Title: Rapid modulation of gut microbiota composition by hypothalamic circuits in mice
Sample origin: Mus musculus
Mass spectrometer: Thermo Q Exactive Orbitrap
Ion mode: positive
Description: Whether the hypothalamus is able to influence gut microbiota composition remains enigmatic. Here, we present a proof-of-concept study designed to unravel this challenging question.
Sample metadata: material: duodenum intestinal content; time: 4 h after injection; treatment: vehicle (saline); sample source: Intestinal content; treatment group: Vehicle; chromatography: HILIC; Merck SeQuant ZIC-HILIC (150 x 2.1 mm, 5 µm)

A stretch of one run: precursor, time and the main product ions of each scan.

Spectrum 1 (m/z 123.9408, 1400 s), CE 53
MZ | norm. int.
81.0529 | 254
77.0913 | 999
59.0679 | 251

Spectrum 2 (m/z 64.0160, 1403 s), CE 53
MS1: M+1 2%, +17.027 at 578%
MZ | norm. int.
51.2613 | 999

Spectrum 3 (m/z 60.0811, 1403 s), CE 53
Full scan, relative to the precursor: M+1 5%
MZ | norm. int.
60.0811 | 999
60.0560 | 10
60.0447 | 37

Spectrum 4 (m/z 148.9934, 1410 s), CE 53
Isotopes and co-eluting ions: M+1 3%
MZ | norm. int.
107.9666 | 999
79.9177 | 529
60.7995 | 482
60.2212 | 492
53.9418 | 443

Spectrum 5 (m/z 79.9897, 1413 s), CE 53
MZ | norm. int.
60.6309 | 924
59.5467 | 999
53.9238 | 937
51.8448 | 833

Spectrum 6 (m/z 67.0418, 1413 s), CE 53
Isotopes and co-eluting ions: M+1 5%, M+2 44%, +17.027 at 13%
MZ | norm. int.
61.7550 | 988
54.1572 | 999

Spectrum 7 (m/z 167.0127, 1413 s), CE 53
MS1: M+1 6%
MZ | norm. int.
149.1075 | 400
121.0842 | 999
104.0577 | 387
63.9154 | 244

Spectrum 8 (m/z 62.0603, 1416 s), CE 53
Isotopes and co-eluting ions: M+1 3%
MZ | norm. int.
62.0603 | 999
58.7672 | 36

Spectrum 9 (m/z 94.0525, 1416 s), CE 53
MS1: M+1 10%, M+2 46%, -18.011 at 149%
MZ | norm. int.
92.0031 | 999
79.1536 | 609
74.0930 | 588
72.7438 | 614
69.2953 | 657

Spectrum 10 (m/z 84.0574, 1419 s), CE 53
MZ | norm. int.
63.0095 | 363
56.0498 | 999

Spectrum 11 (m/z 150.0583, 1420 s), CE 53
MZ | norm. int.
133.0322 | 292
104.0526 | 485
93.0574 | 179
61.0110 | 840
56.0499 | 999

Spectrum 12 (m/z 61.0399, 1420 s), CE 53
MZ | norm. int.
61.0399 | 999
53.9062 | 94
